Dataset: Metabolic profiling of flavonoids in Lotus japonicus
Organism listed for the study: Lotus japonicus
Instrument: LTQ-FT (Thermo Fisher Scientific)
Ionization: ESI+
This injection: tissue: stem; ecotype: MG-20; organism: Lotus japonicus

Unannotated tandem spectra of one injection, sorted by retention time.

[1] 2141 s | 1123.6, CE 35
[863.4, 303],[898.6, 210],[994.6, 667],
[995.6, 560],[1037.7, 327],[1038.7, 211],
[1061.8, 278],[1065.6, 10000],[1066.6, 6494],
[1067.6, 2040],[1095.7, 346],[1105.7, 2393],
[1106.6, 1521],[1107.7, 450]

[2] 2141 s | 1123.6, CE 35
[863.6, 277],[994.6, 828],[995.6, 458],
[1037.7, 443],[1038.6, 263],[1065.6, 10000],
[1066.6, 6118],[1067.6, 1802],[1095.6, 396],
[1096.7, 296],[1105.7, 2421],[1106.7, 1693],
[1107.7, 379]

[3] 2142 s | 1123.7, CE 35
[863.5, 235],[898.6, 205],[994.6, 646],
[995.7, 516],[1037.7, 455],[1038.6, 297],
[1065.6, 10000],[1066.6, 6113],[1067.6, 1902],
[1095.7, 321],[1096.7, 311],[1105.6, 2732],
[1106.6, 1539],[1107.7, 584]

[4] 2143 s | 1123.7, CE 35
[863.4, 304],[898.5, 201],[994.5, 802],
[995.6, 515],[1037.6, 300],[1038.6, 290],
[1065.6, 10000],[1066.6, 5400],[1067.7, 2092],
[1095.6, 370],[1096.7, 267],[1105.6, 2343],
[1106.7, 1669],[1107.8, 516]

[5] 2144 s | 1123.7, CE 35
[863.5, 250],[994.6, 735],[995.6, 440],
[1037.5, 330],[1061.7, 211],[1065.6, 10000],
[1066.6, 6343],[1067.7, 2069],[1095.6, 440],
[1105.6, 2496],[1106.7, 1528],[1107.8, 582]

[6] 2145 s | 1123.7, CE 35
[863.5, 229],[994.6, 780],[995.6, 359],
[1037.6, 331],[1038.7, 274],[1065.6, 10000],
[1066.6, 5767],[1067.6, 1672],[1095.6, 381],
[1096.6, 260],[1105.6, 1887],[1106.7, 1475],
[1107.7, 352]

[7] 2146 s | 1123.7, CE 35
[863.4, 356],[994.6, 613],[995.6, 353],
[1037.7, 344],[1038.6, 283],[1065.7, 10000],
[1066.6, 5894],[1067.7, 2043],[1095.6, 345],
[1105.6, 2170],[1106.6, 1738],[1107.6, 518]

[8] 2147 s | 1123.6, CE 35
[863.4, 203],[898.5, 236],[994.5, 703],
[995.6, 511],[1037.6, 398],[1038.7, 257],
[1065.6, 10000],[1066.6, 5674],[1067.7, 1772],
[1095.6, 400],[1105.6, 2310],[1106.6, 1599],
[1107.7, 548]

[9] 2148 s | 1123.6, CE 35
[863.5, 247],[994.6, 760],[995.6, 317],
[1037.6, 398],[1065.6, 10000],[1066.6, 5840],
[1067.7, 2089],[1095.6, 399],[1096.6, 301],
[1105.7, 2227],[1106.6, 1670],[1107.7, 560]

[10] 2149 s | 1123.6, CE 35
[863.5, 244],[898.5, 202],[948.6, 207],
[994.6, 668],[995.7, 401],[1037.7, 428],
[1038.7, 227],[1061.7, 203],[1065.6, 10000],
[1066.6, 6709],[1067.6, 1947],[1095.6, 361],
[1096.7, 237],[1105.6, 2469],[1106.6, 1484],
[1107.8, 511]

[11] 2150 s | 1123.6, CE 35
[863.5, 276],[994.6, 663],[995.6, 448],
[1037.7, 437],[1038.7, 249],[1065.6, 10000],
[1066.6, 6455],[1067.7, 1768],[1095.6, 343],
[1096.7, 267],[1105.7, 2500],[1106.7, 1747],
[1107.8, 457]

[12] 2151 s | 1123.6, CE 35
[863.4, 249],[898.5, 217],[994.7, 682],
[995.7, 389],[1037.6, 392],[1065.7, 10000],
[1066.6, 5620],[1067.6, 1958],[1095.6, 449],
[1096.6, 254],[1105.6, 2395],[1106.6, 1372],
[1107.7, 729]

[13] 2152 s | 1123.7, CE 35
[863.6, 277],[994.6, 658],[995.7, 458],
[1037.7, 279],[1038.6, 221],[1065.6, 10000],
[1066.6, 6470],[1067.7, 1925],[1095.5, 302],
[1096.7, 211],[1105.6, 2383],[1106.6, 1543],
[1107.7, 665]

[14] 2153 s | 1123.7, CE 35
[863.5, 341],[994.6, 726],[995.6, 420],
[1037.7, 325],[1038.7, 319],[1065.6, 10000],
[1066.6, 5796],[1067.7, 1938],[1095.7, 429],
[1096.6, 214],[1105.7, 2267],[1106.7, 1350],
[1107.7, 639]

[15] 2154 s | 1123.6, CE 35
[898.5, 207],[994.5, 818],[995.6, 440],
[1037.6, 329],[1038.6, 318],[1065.6, 10000],
[1066.6, 6201],[1067.7, 1898],[1095.7, 383],
[1105.7, 2450],[1106.6, 1757],[1107.7, 648]

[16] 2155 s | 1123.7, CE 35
[898.5, 201],[994.7, 723],[995.6, 327],
[1037.7, 386],[1038.7, 218],[1065.6, 10000],
[1066.6, 5859],[1067.7, 2003],[1095.7, 293],
[1096.7, 271],[1105.7, 2032],[1106.7, 1597],
[1107.8, 516]

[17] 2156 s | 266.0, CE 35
[249.1, 10000]

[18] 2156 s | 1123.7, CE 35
[863.5, 294],[898.5, 257],[994.7, 851],
[995.7, 300],[1037.7, 330],[1038.7, 344],
[1065.6, 10000],[1066.7, 6235],[1067.7, 2125],
[1095.6, 267],[1105.6, 2140],[1106.7, 1810],
[1107.7, 387]

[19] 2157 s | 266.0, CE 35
[249.0, 10000]

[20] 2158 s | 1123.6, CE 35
[863.5, 318],[994.6, 676],[995.6, 481],
[1037.6, 243],[1038.6, 237],[1065.6, 10000],
[1066.6, 6211],[1067.7, 1818],[1095.7, 292],
[1096.7, 235],[1105.6, 2515],[1106.7, 1361],
[1107.8, 505]

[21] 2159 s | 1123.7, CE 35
[994.6, 617],[995.6, 470],[1037.6, 416],
[1038.6, 275],[1065.6, 10000],[1066.6, 6318],
[1067.7, 1945],[1095.6, 383],[1096.7, 307],
[1105.6, 1940],[1106.6, 1630],[1107.7, 551]

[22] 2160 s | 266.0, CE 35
[249.1, 10000]

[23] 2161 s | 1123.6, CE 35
[863.4, 227],[994.5, 816],[995.5, 394],
[1037.6, 276],[1038.6, 297],[1065.6, 10000],
[1066.7, 6357],[1067.6, 1882],[1095.7, 350],
[1096.6, 223],[1105.6, 2429],[1106.7, 1527],
[1107.6, 601]

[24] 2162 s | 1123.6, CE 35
[863.5, 323],[994.6, 749],[995.6, 538],
[1037.6, 428],[1038.7, 231],[1065.6, 10000],
[1066.6, 6001],[1067.7, 1899],[1095.5, 406],
[1096.5, 251],[1105.6, 2188],[1106.6, 1460],
[1107.8, 548]

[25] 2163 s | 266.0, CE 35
[249.1, 10000]

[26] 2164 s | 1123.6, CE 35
[863.5, 297],[994.6, 709],[995.6, 452],
[1037.6, 468],[1038.6, 340],[1065.6, 10000],
[1066.6, 5601],[1067.7, 1764],[1095.6, 314],
[1096.7, 290],[1105.6, 1945],[1106.6, 1140],
[1107.7, 565]

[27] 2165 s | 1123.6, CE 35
[863.4, 291],[898.6, 217],[994.7, 692],
[995.6, 508],[1037.6, 342],[1038.6, 259],
[1065.6, 10000],[1066.6, 6201],[1067.7, 1790],
[1095.6, 309],[1096.6, 218],[1105.6, 2322],
[1106.6, 1362],[1107.6, 538]

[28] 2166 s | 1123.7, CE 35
[863.5, 233],[994.6, 701],[995.6, 548],
[1037.6, 421],[1038.6, 280],[1065.6, 10000],
[1066.7, 6035],[1067.6, 1964],[1095.7, 390],
[1096.6, 303],[1105.6, 2412],[1106.6, 1492],
[1107.6, 577]

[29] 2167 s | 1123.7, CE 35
[863.4, 290],[898.6, 214],[994.6, 910],
[995.6, 385],[1037.6, 382],[1038.6, 253],
[1065.6, 10000],[1066.6, 6733],[1067.6, 1804],
[1095.6, 475],[1096.6, 213],[1105.7, 2527],
[1106.6, 1682],[1107.6, 591]

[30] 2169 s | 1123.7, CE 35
[863.5, 264],[994.6, 707],[995.7, 421],
[1037.6, 363],[1038.6, 226],[1065.7, 10000],
[1066.6, 5898],[1067.6, 1729],[1095.7, 316],
[1096.7, 201],[1105.7, 2419],[1106.6, 1676],
[1107.6, 435]
